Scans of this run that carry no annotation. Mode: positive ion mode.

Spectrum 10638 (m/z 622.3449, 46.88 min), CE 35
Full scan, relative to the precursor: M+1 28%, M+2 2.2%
Product m/z	Abundance
187.1415	6
214.9971	15
277.1321	9
279.2507	5
344.1522	38
390.1273	13
408.2921	22
446.3074	4
463.2573	20
473.2280	16
490.7344	10
491.3813	100
576.2776	7
586.3451	21
603.4747	5
604.4305	33

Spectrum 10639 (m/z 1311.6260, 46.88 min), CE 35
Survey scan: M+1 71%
Product m/z	Abundance
478.2296	30
495.4022	33
556.0464	49
631.4897	33
679.3450	51
745.6489	40
818.5151	52
821.4254	30
836.1686	69
868.7015	47
881.3967	43
892.3677	32
897.7366	34
914.6412	36
956.5839	38
1013.5259	67
1037.4666	37
1047.5382	57
1062.6809	34
1074.6477	35
1098.2866	73
1115.7913	43
1143.6381	98
1157.2593	50
1164.4066	65
1176.5703	30
1224.8655	41
1226.3052	54
1254.0984	64
1280.3988	34
1283.3632	93
1291.4061	100
1293.7996	81
1294.4579	29
1295.4814	42
1296.2417	38

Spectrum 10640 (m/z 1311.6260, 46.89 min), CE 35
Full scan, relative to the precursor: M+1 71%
Product m/z	Abundance
660.0667	28
677.6457	26
722.4685	22
772.1875	20
796.4866	19
821.2762	22
834.8997	20
858.5214	23
910.5691	26
935.6582	20
978.7190	37
987.0458	55
1001.7305	38
1018.9368	19
1067.4039	22
1083.5160	24
1098.7992	25
1099.5288	28
1103.5658	28
1131.9095	22
1152.8018	32
1157.4647	27
1163.5081	38
1166.7529	19
1180.5634	23
1181.8599	37
1196.3455	27
1201.5945	29
1219.4551	35
1229.1001	23
1245.6687	55
1275.6152	22
1276.5698	32
1293.5635	33
1294.6907	100
1295.5149	31

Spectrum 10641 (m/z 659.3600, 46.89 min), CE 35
Product m/z	Abundance
261.1563	4
342.1784	4
360.1646	26
381.2216	3
445.2423	25
473.2057	100
510.3545	22
528.2737	25
623.4053	5
641.3483	53

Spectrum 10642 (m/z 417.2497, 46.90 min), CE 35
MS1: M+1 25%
Product m/z	Abundance
258.2057	13
286.0763	100
400.3457	4

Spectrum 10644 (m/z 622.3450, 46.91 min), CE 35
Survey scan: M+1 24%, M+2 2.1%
Product m/z	Abundance
187.1315	3
215.0946	12
277.1708	6
279.2171	5
326.1711	3
344.1318	33
390.1643	10
408.1776	21
446.1986	3
463.1687	15
473.2612	15
491.2177	100
576.3370	6
586.3009	17
604.2791	36

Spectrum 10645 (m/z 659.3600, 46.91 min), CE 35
Product m/z	Abundance
261.1359	5
324.1758	4
342.2274	4
360.1271	29
399.3578	3
445.2812	29
473.2519	100
510.3257	25
528.2733	34
623.4885	7
641.3832	60

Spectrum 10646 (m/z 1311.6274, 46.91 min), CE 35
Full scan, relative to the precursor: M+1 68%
Product m/z	Abundance
456.1956	12
497.3869	21
589.3691	16
591.2179	14
610.0544	14
653.5436	13
739.2811	12
778.3661	31
806.0583	26
807.4390	33
871.5087	39
873.6002	14
961.5795	19
985.3905	12
997.1606	17
1010.7504	13
1032.3672	29
1047.8011	14
1048.4827	20
1049.5278	20
1065.3960	14
1085.5486	18
1095.6543	56
1117.6290	15
1131.9608	16
1142.1979	100
1162.7416	14
1178.4968	12
1200.3853	19
1215.3293	16
1219.6720	16
1247.8308	17
1253.1477	40
1254.1256	36
1268.3914	31
1294.7953	61

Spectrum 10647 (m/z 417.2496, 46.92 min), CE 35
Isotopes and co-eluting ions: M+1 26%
Product m/z	Abundance
258.1244	18
286.0422	100
400.3344	5

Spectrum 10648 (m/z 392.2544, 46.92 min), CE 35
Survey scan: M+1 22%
Product m/z	Abundance
233.0519	13
261.0999	100
374.0263	7

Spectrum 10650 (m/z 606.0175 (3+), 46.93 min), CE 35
Product m/z	Abundance
524.7369	15
562.4284	100
563.5153	3
587.2941	9
588.4009	7
680.5132	3
736.9591	12
737.5725	4
786.6469	98
843.1732	69
1729.7821	6
1811.9166	9

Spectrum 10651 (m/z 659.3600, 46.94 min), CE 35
Product m/z	Abundance
261.0745	4
324.2902	4
342.2527	7
360.1078	32
381.2313	4
399.2964	4
445.2587	25
473.1881	100
482.3567	3
510.3475	36
528.3323	45
553.2755	3
623.4745	9
641.3564	83

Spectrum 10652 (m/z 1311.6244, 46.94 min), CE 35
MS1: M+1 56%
Product m/z	Abundance
469.7204	100
528.4103	15
588.8105	29
608.4851	22
656.4371	44
712.2815	32
721.5966	16
794.3744	29
803.3077	35
812.4830	54
843.0625	52
879.4395	20
926.0847	37
947.3004	55
995.8773	48
1063.4423	24
1093.7319	96
1098.7083	32
1099.8545	45
1149.4900	31
1181.0255	42
1201.9302	91
1208.7461	18
1231.6838	79
1236.6584	33
1277.0736	47
1294.6301	63

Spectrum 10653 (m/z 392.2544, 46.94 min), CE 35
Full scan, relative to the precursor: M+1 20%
Product m/z	Abundance
233.1740	12
261.0922	100
374.2858	4

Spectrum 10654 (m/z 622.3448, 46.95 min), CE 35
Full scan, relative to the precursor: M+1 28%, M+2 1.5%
Product m/z	Abundance
187.0864	4
215.0087	13
277.1049	6
279.2184	4
344.1315	36
345.1973	5
390.1587	12
408.2022	24
409.1872	5
463.2079	12
464.2656	4
473.2338	12
474.2339	3
491.2379	100
492.2774	22
576.4111	5
586.2336	14
587.3082	7
604.3175	32
605.2848	9

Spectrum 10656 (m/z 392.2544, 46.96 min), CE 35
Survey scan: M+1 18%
Product m/z	Abundance
233.1792	13
261.0609	100

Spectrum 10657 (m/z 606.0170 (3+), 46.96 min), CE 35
Product m/z	Abundance
524.8464	16
562.4885	100
587.3044	10
588.4217	6
680.6997	3
737.0801	21
786.4656	82
787.0781	31
843.1904	77

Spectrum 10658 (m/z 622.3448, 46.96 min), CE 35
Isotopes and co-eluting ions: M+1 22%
Product m/z	Abundance
187.1723	5
215.0473	12
277.2007	6
279.2585	4
344.1624	35
345.2036	5
390.1256	10
408.2038	23
409.2821	4
463.2663	13
464.3932	4
473.1906	10
474.1700	3
491.2211	100
492.2106	21
576.2814	3
586.2454	15
587.4031	4
604.3318	28
605.3557	9

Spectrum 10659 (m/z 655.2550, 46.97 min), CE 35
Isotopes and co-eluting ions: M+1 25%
Product m/z	Abundance
313.0962	3
318.0979	6
331.1629	4
335.2481	9
341.2039	8
352.2150	16
359.1697	34
397.3451	6
414.2844	24
426.3275	4
442.1984	5
444.1829	29
446.3624	5
462.2364	46
472.2133	20
473.2681	9
490.1465	100
506.2431	4
524.1971	17
539.4452	3
589.5007	3
602.4820	10
609.4033	5
619.3224	4
637.2578	21

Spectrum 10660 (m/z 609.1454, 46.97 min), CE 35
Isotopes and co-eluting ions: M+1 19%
Product m/z	Abundance
338.1608	27
374.2401	20
382.4229	16
383.4462	33
389.8481	13
396.2747	15
397.8544	16
400.0578	14
415.4351	24
419.2784	19
425.3624	14
431.3076	17
434.1359	17
443.3661	41
461.4158	18
462.1804	17
463.2604	13
472.4073	14
476.4338	43
477.4064	100
480.2625	14
493.7227	16
494.4502	36
496.4249	17
510.1988	33
533.0570	17
542.5602	31
551.4744	20
562.4814	21
564.6312	37
573.2259	17
587.0826	24
590.2074	89
591.2252	68
594.4194	22
599.4590	23

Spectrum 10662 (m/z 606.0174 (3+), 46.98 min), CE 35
Product m/z	Abundance
524.7014	21
562.4476	100
587.2741	9
588.3727	5
680.5640	5
737.1277	18
786.6252	99
843.1967	83

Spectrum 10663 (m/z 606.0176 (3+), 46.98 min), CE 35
Product m/z	Abundance
524.6199	16
562.2659	93
562.9045	10
587.3170	22
588.3951	7
680.5281	3
736.9129	15
786.4683	100
842.9998	73

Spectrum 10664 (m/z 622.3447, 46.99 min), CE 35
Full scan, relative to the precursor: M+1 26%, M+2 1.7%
Product m/z	Abundance
187.0826	4
215.0624	13
277.1043	6
279.1530	4
344.1180	32
345.2626	5
390.1411	11
408.2111	23
409.2126	3
446.3615	3
463.2407	14
464.2581	3
473.2021	10
474.2252	3
491.2084	100
492.2388	25
576.4086	4
586.3035	17
587.3571	5
604.3397	27
605.3273	9

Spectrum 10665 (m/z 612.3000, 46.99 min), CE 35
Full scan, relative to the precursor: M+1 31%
Product m/z	Abundance
217.0738	6
235.0921	19
237.1339	10
263.1008	14
294.9556	9
313.1974	6
330.1703	17
331.1309	10
348.2764	44
359.2014	15
363.1550	5
364.2859	6
365.1454	15
376.1763	75
377.2703	7
382.1955	6
383.1821	6
384.2921	8
399.1646	9
410.2406	70
447.3190	10
463.0912	6
477.2632	100
478.2204	8
480.3316	7
481.2108	13
495.2385	82
496.1772	8
499.4070	15
505.1376	45
523.2978	99
548.4131	7
566.2867	10
567.6234	14
593.4135	18
594.3024	37

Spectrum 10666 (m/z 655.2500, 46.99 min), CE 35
Product m/z	Abundance
244.0547	4
318.0023	6
331.2465	4
335.2008	10
341.2239	6
352.0084	15
359.1419	35
397.2589	4
414.3036	23
442.3520	8
444.2079	21
446.4470	8
462.3157	46
472.1675	16
473.1828	9
490.1288	100
506.2422	4
508.3165	3
524.3924	16
539.3936	4
609.3444	6
637.2910	17

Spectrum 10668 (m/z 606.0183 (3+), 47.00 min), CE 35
Product m/z	Abundance
524.6301	20
562.3090	100
587.2828	24
588.3861	9
680.4617	3
736.9551	17
786.4721	96
842.9831	79

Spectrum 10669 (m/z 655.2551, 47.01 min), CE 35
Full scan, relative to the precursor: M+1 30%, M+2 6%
Product m/z	Abundance
244.0246	5
318.2112	6
331.2043	4
335.1643	9
341.1969	10
352.1155	14
359.1540	37
397.1721	7
414.1766	21
442.3563	4
444.1888	21
446.4194	5
462.2503	41
472.1487	23
473.2869	9
490.1714	100
506.0945	6
508.2414	3
523.5641	3
524.3115	14
602.3488	8
609.1713	4
619.2586	4
636.5347	5
637.2712	18

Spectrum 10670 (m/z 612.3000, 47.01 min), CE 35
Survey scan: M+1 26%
Product m/z	Abundance
217.0290	5
235.1081	22
237.1554	10
261.1909	7
262.9331	11
295.1432	12
326.2767	7
330.2036	23
331.1999	12
348.2394	38
358.0339	9
359.1082	10
363.1384	7
364.1562	7
365.1856	19
376.1761	82
377.2976	6
383.1312	11
384.2761	6
399.2675	9
410.0897	84
447.2292	7
477.2092	100
478.3785	6
480.5711	9
481.4420	6
495.2866	64
496.4088	7
499.3218	18
505.1318	41
523.2418	87
549.3787	7
566.3405	8
567.6105	9
593.4127	11
594.3220	37

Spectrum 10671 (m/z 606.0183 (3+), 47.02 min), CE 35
Product m/z	Abundance
524.8047	18
562.5325	100
588.3157	6
737.1598	15
786.7257	84
787.6918	4
843.2202	70
844.1126	5

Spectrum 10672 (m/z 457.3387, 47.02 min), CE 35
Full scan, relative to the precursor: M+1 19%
Product m/z	Abundance
198.9393	5
213.0614	14
227.0607	20
231.0803	62
245.1317	23
281.1898	14
326.1429	100
340.1650	16
343.9149	4
358.0779	4
398.3144	3
411.3264	5
439.2277	18

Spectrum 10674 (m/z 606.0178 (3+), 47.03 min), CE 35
Product m/z	Abundance
524.5885	15
562.3428	91
587.3041	27
588.3308	10
680.4007	4
736.8894	19
786.4795	100
787.1705	3
842.9978	74

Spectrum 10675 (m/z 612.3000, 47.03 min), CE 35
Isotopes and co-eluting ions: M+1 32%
Product m/z	Abundance
235.1284	22
237.1802	13
261.1598	7
263.0659	5
284.0623	6
295.0648	15
326.1501	8
330.1819	14
331.1640	7
348.2701	36
357.6995	5
359.1240	9
364.0134	9
365.2313	20
376.2447	78
383.0151	5
384.2582	7
399.2154	5
410.0839	66
419.4053	6
431.1277	5
447.1324	9
477.2342	90
478.2383	11
480.2822	11
481.3651	17
494.3669	8
495.3573	53
499.2325	10
505.1727	40
523.1865	100
559.4981	7
566.3986	7
593.7265	21
594.3589	30
602.5737	6

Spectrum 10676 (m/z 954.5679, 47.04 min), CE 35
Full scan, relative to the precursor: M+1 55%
Product m/z	Abundance
563.5228	13
629.4556	4
676.4624	5
742.4347	100

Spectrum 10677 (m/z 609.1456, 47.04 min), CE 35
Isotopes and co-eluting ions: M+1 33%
Product m/z	Abundance
331.0468	14
404.4015	10
410.2723	18
415.3560	11
425.4562	10
426.0900	10
439.3555	12
449.4185	48
452.3795	24
461.3993	20
464.2988	22
468.9627	33
474.1681	10
477.3556	29
478.1801	20
492.1362	13
494.4382	31
495.4615	30
496.1609	16
507.4294	11
509.9913	13
521.4247	21
546.4005	15
548.5903	21
551.7986	29
552.5522	23
558.8754	13
560.6387	16
563.2983	21
566.1524	23
573.4626	20
581.4263	26
590.4483	67
591.4287	100
592.4454	13
599.7214	11

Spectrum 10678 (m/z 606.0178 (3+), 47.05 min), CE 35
Product m/z	Abundance
524.8818	19
562.5047	100
588.3524	7
680.6939	4
737.1733	14
786.7664	93
842.9851	38
843.6024	37
1684.8365	7

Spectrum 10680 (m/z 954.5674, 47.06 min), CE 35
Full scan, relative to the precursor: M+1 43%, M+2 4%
Product m/z	Abundance
563.4065	12
629.4136	4
676.4710	4
742.4699	100

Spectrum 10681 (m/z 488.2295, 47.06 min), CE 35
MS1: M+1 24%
Product m/z	Abundance
345.2718	4
356.2293	4
373.1025	100

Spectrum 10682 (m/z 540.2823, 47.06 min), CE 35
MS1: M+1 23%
Product m/z	Abundance
228.0947	16
313.1770	62
330.1254	8
357.1791	3
358.1857	5
375.2076	100
408.2388	3
409.2315	3
477.2379	7
494.2268	3
505.2333	18
522.2939	71
523.3141	38

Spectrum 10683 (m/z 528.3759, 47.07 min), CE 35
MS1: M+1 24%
Product m/z	Abundance
185.1178	3
239.0894	4
245.1702	4
284.0322	27
302.2731	12
344.3160	5
369.2496	16
397.1647	100
411.2209	3
510.2554	29

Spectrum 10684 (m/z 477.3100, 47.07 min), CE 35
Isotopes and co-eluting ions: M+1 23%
Product m/z	Abundance
199.0911	9
265.1749	9
267.1013	12
279.1457	100
301.0560	14
312.1169	30
346.1242	28
431.2486	6
459.2088	20

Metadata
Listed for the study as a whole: food metagenome, blank sample
Instrument: LTQ-FT (Thermo Fisher Scientific)
This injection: food: Natto; organism: food metagenome
Project: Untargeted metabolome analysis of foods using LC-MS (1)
